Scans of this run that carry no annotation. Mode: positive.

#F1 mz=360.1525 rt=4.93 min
329.048[999] | 340.996[935] | 343.010[534] | 341.986[484]
340.048[461] | 341.196[383] | 126.035[307] | 316.073[274]
300.960[233] | 299.928[228] | 313.975[206] | 330.053[182]
331.004[178] | 323.980[176] | 246.020[168] | 328.025[155]
178.940[153] | 246.995[147]

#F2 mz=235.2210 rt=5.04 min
189.066[999] | 159.079[830] | 191.045[573] | 203.052[447]
157.011[369] | 176.064[369] | 175.047[360] | 147.098[358]
185.012[282] | 131.010[242] | 217.056[235] | 193.074[199]
179.087[177] | 207.073[171] | 138.990[170] | 161.059[157]
205.004[149] | 144.001[117]

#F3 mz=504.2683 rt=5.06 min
487.130[999] | 459.164[512] | 485.038[350] | 486.051[340]
477.144[262] | 485.206[204] | 466.950[201] | 469.152[179]
488.040[158] | 443.142[145] | 486.241[118] | 458.083[116]
471.108[111] | 467.995[110] | 484.742[100] | 467.136[96]
415.172[96] | 444.073[95]

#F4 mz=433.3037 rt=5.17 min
223.080[999] | 195.090[453] | 251.061[428] | 224.089[153]
415.081[140] | 196.090[46] | 397.100[46] | 252.075[42]
416.109[40]

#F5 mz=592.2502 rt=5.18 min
575.180[999] | 547.208[707] | 576.135[430] | 574.141[335]
557.071[193] | 573.096[181] | 205.042[158] | 548.250[106]
459.170[100] | 248.960[85] | 424.995[74] | 557.941[70]
433.007[67] | 559.141[65] | 503.280[59] | 332.884[59]
176.977[58] | 554.903[57]

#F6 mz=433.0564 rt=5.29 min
223.043[999] | 251.079[597] | 413.082[462] | 399.993[455]
126.025[450] | 278.989[444] | 195.083[402] | 415.133[361]
414.114[252] | 232.979[231] | 290.973[231] | 416.097[173]
261.043[168] | 395.161[138] | 381.997[123] | 397.057[114]
280.028[103] | 269.101[85]

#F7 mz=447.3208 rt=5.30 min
237.085[999] | 265.064[280] | 209.098[243] | 429.122[229]
238.069[133] | 430.141[89] | 411.159[74] | 428.105[65]
181.099[51] | 266.063[50] | 431.083[45]

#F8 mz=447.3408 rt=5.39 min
237.086[999] | 209.117[332] | 265.047[324] | 429.126[203]
238.045[144] | 266.028[60] | 210.100[56] | 411.102[55]

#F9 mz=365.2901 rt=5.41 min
293.009[999] | 249.005[284] | 347.018[116] | 346.172[109]
234.960[98] | 294.000[80] | 135.973[51] | 304.000[50]
265.995[45] | 329.131[45] | 320.033[44]

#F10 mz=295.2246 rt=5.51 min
277.021[999] | 248.996[279] | 278.061[136] | 235.019[105]
247.047[66] | 231.047[47] | 259.011[47] | 274.980[43]
249.988[42]

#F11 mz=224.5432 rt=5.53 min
180.991[999] | 205.007[924] | 206.962[855] | 165.028[824]
179.044[584] | 147.010[456] | 107.054[373] | 137.098[300]
190.934[287] | 183.159[282] | 109.124[245] | 167.033[243]
195.017[177] | 138.966[172] | 133.082[170] | 193.011[168]
177.050[166] | 151.994[156]

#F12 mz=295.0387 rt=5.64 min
248.991[999] | 277.048[281] | 235.021[180] | 249.982[152]
279.019[126] | 265.021[122] | 275.015[95] | 221.010[60]

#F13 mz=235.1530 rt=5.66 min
159.045[999] | 189.081[793] | 191.046[569] | 175.057[478]
203.007[458] | 185.050[421] | 157.056[397] | 147.063[336]
215.110[323] | 131.036[269] | 139.029[262] | 161.040[205]
176.032[199] | 217.052[199] | 187.064[198] | 119.035[185]
205.105[180] | 207.021[155]

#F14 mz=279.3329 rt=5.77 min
261.050[999] | 247.031[656] | 180.055[167] | 221.123[163]
260.095[160] | 258.977[144] | 262.043[122] | 249.059[110]
237.034[91] | 215.112[89] | 228.918[82] | 162.967[80]
233.057[78] | 232.152[75] | 177.035[74] | 234.978[67]
250.089[62] | 263.124[61]

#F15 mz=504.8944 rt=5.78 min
377.970[999] | 487.125[385] | 317.955[343] | 379.973[332]
358.075[279] | 378.947[177] | 488.080[170] | 467.089[154]
461.118[151] | 485.049[137] | 459.028[134] | 417.992[124]
443.079[122] | 295.142[117] | 486.109[113] | 477.106[104]
475.148[101] | 476.129[96]

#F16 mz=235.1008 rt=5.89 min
189.076[999] | 159.065[956] | 191.068[916] | 175.073[587]
203.035[539] | 185.057[474] | 157.056[431] | 147.077[418]
138.978[338] | 207.055[335] | 176.090[292] | 131.051[276]
193.034[212] | 161.035[204] | 217.020[191] | 215.135[180]
205.001[178] | 144.073[166]

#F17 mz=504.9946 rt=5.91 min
377.971[999] | 486.070[396] | 358.043[378] | 380.009[341]
485.066[330] | 317.953[320] | 487.097[256] | 443.089[223]
319.968[166] | 378.994[133] | 418.071[114] | 459.151[104]
488.025[98] | 444.026[89] | 461.105[83] | 459.992[77]
351.006[74] | 475.172[74]

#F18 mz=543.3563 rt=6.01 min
398.027[999] | 399.057[204] | 338.001[147] | 252.999[114]
483.089[57]

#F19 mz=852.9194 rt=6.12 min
706.369[999] | 707.326[491] | 398.305[211] | 708.373[123]
399.241[47]

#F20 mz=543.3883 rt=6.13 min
398.011[999] | 524.975[296] | 399.095[227] | 526.089[157]
523.946[136] | 337.995[130] | 252.973[119] | 400.137[110]
511.109[91] | 339.101[88] | 506.173[81] | 525.145[80]
494.082[80] | 484.019[78] | 360.038[65] | 526.989[62]
316.956[57] | 482.973[55]

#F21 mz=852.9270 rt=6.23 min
706.392[999] | 707.347[552] | 398.330[241] | 708.399[137]
399.348[49]

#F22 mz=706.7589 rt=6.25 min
560.298[999] | 398.248[455] | 561.257[382] | 380.316[106]
399.317[93]

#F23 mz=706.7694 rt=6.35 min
560.328[999] | 398.303[506] | 561.312[444] | 399.364[188]
689.177[118] | 687.088[108] | 380.269[80] | 688.086[79]
677.127[61] | 592.034[58] | 559.570[56] | 669.013[52]
688.900[50] | 688.450[48] | 674.098[44] | 562.388[44]
646.938[42] | 690.159[42]

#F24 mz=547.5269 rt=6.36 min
419.987[999] | 421.969[409] | 421.003[215] | 359.962[209]
361.975[95] | 460.025[94] | 529.039[88] | 232.885[70]
292.936[66] | 299.954[42] | 461.996[41]

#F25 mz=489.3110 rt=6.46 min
471.100[999] | 445.067[380] | 427.090[318] | 453.074[275]
472.061[237] | 446.137[124] | 409.125[121] | 393.055[113]
351.047[104] | 275.040[98] | 353.002[96] | 395.003[92]
411.038[77] | 435.083[74] | 368.955[69] | 428.984[66]
454.047[60] | 473.079[58]

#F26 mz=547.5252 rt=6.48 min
419.979[999] | 421.990[418] | 359.943[184] | 420.967[162]
232.889[99] | 460.052[80] | 292.894[75] | 361.976[63]
332.943[56] | 234.918[48] | 529.185[46]

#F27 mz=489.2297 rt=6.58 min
471.072[999] | 453.125[384] | 472.081[361] | 469.185[284]
470.223[242] | 445.114[196] | 427.137[180] | 395.025[148]
345.098[142] | 363.184[121] | 452.190[116] | 352.979[112]
411.083[103] | 274.981[94] | 430.083[91] | 429.007[85]
454.174[85] | 369.063[83]

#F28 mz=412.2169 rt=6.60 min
410.197[999] | 393.100[891] | 394.180[740] | 283.147[718]
395.136[617] | 162.075[610] | 396.213[578] | 190.069[556]
352.983[551] | 284.103[481] | 377.106[455] | 274.979[450]
376.179[387] | 397.272[381] | 397.039[361] | 264.116[357]
349.299[351] | 222.897[321]

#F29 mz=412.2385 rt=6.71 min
393.109[999] | 283.114[927] | 190.035[597] | 410.208[447]
288.892[384] | 392.181[370] | 395.219[370] | 394.139[329]
365.131[287] | 394.915[287] | 162.060[279] | 284.193[244]
375.133[234] | 367.225[228] | 353.186[207] | 379.197[187]
267.092[186] | 351.868[186]

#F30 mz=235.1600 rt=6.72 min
159.017[999] | 191.056[742] | 175.068[737] | 189.057[729]
185.037[554] | 203.038[518] | 157.102[494] | 207.051[408]
217.066[348] | 193.056[341] | 147.038[324] | 179.068[303]
176.061[282] | 161.081[258] | 131.056[239] | 173.004[234]
214.983[220] | 204.983[220]

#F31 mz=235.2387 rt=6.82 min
159.074[999] | 175.052[741] | 189.083[701] | 203.071[695]
191.030[640] | 147.057[483] | 185.033[388] | 157.028[368]
176.051[314] | 131.006[297] | 207.048[291] | 217.070[280]
193.030[233] | 161.020[200] | 139.032[194] | 165.128[185]
119.061[180] | 179.081[165]

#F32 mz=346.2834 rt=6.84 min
328.183[999] | 282.165[527] | 300.190[271] | 264.179[257]
329.123[192] | 310.173[178] | 283.181[121] | 327.122[86]
155.003[86] | 301.177[79] | 311.110[77] | 239.008[75]
326.168[62] | 302.114[49] | 286.941[41]

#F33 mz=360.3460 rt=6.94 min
342.184[999] | 324.203[487] | 314.212[378] | 296.197[358]
343.159[209] | 341.157[149] | 278.223[140] | 327.028[109]
325.159[106] | 297.155[77] | 279.136[74] | 315.075[55]
280.162[44] | 239.192[41] | 162.964[41]

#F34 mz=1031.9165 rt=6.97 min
547.013[999] | 548.000[222] | 419.992[164] | 549.001[62]

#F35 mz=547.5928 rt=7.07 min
419.969[999] | 421.967[400] | 359.996[276] | 421.004[193]
460.012[124] | 361.957[80] | 292.933[79] | 232.896[64]
462.063[58] | 361.020[55] | 294.895[47]

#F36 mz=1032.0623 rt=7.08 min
547.047[999] | 548.023[200] | 420.003[187] | 549.048[108]
420.975[40]

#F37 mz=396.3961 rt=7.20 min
281.056[999] | 377.112[854] | 263.049[492] | 379.129[311]
378.169[283] | 282.020[172] | 335.162[157] | 310.068[123]
359.214[122] | 337.163[120] | 269.156[106] | 359.997[98]
388.713[98] | 360.229[93] | 363.147[86] | 361.162[83]
352.996[80] | 283.109[80]

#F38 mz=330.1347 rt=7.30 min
312.175[999] | 282.203[373] | 313.208[221] | 310.182[179]
268.207[90] | 264.134[86] | 266.246[83] | 294.145[53]
283.195[42]

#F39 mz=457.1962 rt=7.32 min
439.203[999] | 437.171[648] | 438.171[570] | 440.182[380]
421.201[370] | 419.289[246] | 422.256[195] | 410.210[164]
381.196[141] | 420.177[137] | 401.189[121] | 403.209[121]
237.015[119] | 293.156[117] | 441.147[113] | 295.056[110]
281.013[108] | 265.089[106]

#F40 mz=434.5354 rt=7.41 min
398.217[999] | 380.253[552] | 399.176[348] | 416.267[226]
381.245[174] | 338.237[94] | 417.213[71] | 362.276[58]
339.209[51] | 398.669[49]

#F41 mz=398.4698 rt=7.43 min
380.221[999] | 381.183[217] | 362.246[126] | 338.302[83]
388.679[42]

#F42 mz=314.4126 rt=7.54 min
268.228[999] | 296.186[786] | 250.221[630] | 251.208[162]
269.210[140] | 297.190[135] | 233.194[56]

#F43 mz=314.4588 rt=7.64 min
296.173[999] | 268.199[993] | 250.182[648] | 297.138[177]
251.239[147] | 269.120[146] | 137.055[52] | 278.141[41]

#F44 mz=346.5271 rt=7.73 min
328.225[999] | 329.200[218] | 310.217[134] | 286.218[51]
282.274[43]

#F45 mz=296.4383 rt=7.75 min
250.164[999] | 114.001[106] | 277.144[99] | 128.025[83]
268.179[81] | 159.959[69] | 164.053[51] | 183.022[46]
261.084[44] | 251.228[42]

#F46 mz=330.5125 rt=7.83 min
284.219[999] | 312.181[443] | 266.214[404] | 314.194[200]
285.238[185] | 267.199[102] | 313.169[86] | 268.141[71]
241.183[47] | 294.197[40]

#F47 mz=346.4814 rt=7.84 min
328.206[999] | 329.204[209] | 310.219[113] | 282.196[69]
311.209[61] | 327.226[55] | 286.225[53]

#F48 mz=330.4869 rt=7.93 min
284.191[999] | 314.188[627] | 266.226[521] | 312.189[469]
285.175[170] | 267.187[125] | 268.255[83] | 313.220[82]
241.117[43]

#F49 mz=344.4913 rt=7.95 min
326.206[999] | 298.219[425] | 280.175[333] | 328.218[201]
327.240[134] | 299.201[106] | 241.171[80] | 282.207[77]
310.234[65] | 291.155[64] | 281.148[62] | 309.169[57]

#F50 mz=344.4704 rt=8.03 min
326.208[999] | 240.169[727] | 328.224[658] | 298.224[361]
280.249[332] | 241.178[187] | 327.223[186] | 310.203[128]
281.259[111] | 282.212[90] | 309.146[86] | 299.216[70]
291.120[68] | 308.175[45]

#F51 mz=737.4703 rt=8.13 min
719.348[999] | 701.343[587] | 683.337[227] | 720.353[221]
702.327[208] | 684.359[110] | 673.354[73] | 717.394[44]
368.295[43]

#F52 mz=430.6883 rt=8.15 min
384.239[999] | 412.211[725] | 414.280[695] | 413.217[544]
411.217[517] | 385.258[242] | 395.222[232] | 394.222[226]
366.246[188] | 368.245[186] | 420.704[173] | 318.152[148]
355.243[111] | 419.789[107] | 387.154[102] | 386.194[100]
383.163[91] | 319.163[80]

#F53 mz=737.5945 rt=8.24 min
719.390[999] | 701.369[727] | 717.391[499] | 683.370[313]
720.355[308] | 702.442[236] | 718.366[195] | 699.380[124]
684.334[118] | 368.330[109] | 673.400[81] | 700.358[79]
369.299[57] | 671.312[52] | 386.291[51] | 655.410[41]

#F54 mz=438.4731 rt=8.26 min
420.235[999] | 421.207[652] | 419.207[432] | 430.692[368]
422.195[166] | 391.206[116] | 403.196[95] | 373.194[85]
394.259[74] | 401.202[71] | 283.056[65] | 184.043[62]
429.702[59] | 181.991[55] | 180.011[50] | 392.139[49]
409.130[46] | 321.093[42]

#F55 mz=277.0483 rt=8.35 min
259.111[999] | 241.099[614] | 217.106[495] | 207.068[416]
221.128[301] | 175.118[279] | 163.048[252] | 147.048[243]
257.140[214] | 161.124[196] | 135.100[171] | 193.069[169]
121.096[168] | 149.098[162] | 231.115[161] | 170.996[145]
185.096[142] | 133.120[131]

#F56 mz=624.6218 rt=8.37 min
384.249[999] | 366.272[428] | 385.291[195] | 606.210[110]
367.234[54] | 275.066[47] | 314.225[45]

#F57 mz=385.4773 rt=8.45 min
367.169[999] | 349.194[377] | 368.168[223] | 339.195[189]
217.102[180] | 201.087[176] | 231.004[171] | 215.107[169]
337.227[152] | 213.104[141] | 203.125[136] | 321.205[120]
350.133[109] | 185.032[100] | 227.159[88] | 281.124[76]
309.157[75] | 163.094[73]

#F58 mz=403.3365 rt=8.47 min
385.184[999] | 367.178[673] | 386.174[293] | 349.168[200]
368.234[152] | 201.095[95] | 339.166[80] | 215.135[62]
311.155[61] | 337.196[43] | 321.139[42] | 245.054[40]

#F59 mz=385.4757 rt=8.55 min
367.164[999] | 368.199[518] | 349.191[429] | 350.228[278]
340.224[270] | 339.189[237] | 215.132[220] | 337.194[201]
366.216[188] | 201.143[182] | 231.150[172] | 321.174[163]
326.200[154] | 213.068[145] | 353.234[121] | 293.221[117]
311.212[113] | 285.137[105]

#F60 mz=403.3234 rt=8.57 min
385.162[999] | 367.138[582] | 386.195[216] | 349.191[164]
384.181[163] | 368.173[114] | 339.191[80] | 201.028[56]
217.036[56] | 231.101[54] | 321.136[49] | 357.199[43]
309.118[42]

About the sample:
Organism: Fungi
Mass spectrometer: amaZon X
Preparation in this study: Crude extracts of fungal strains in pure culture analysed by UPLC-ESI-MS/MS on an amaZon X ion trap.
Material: crude extract of pure fungal culture
Method: UPLC-ESI-MS/MS, amaZon X
Setting: root endosphere isolate
Study: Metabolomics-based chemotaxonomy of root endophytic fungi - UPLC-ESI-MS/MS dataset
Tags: Endophytes, Fungi
MassIVE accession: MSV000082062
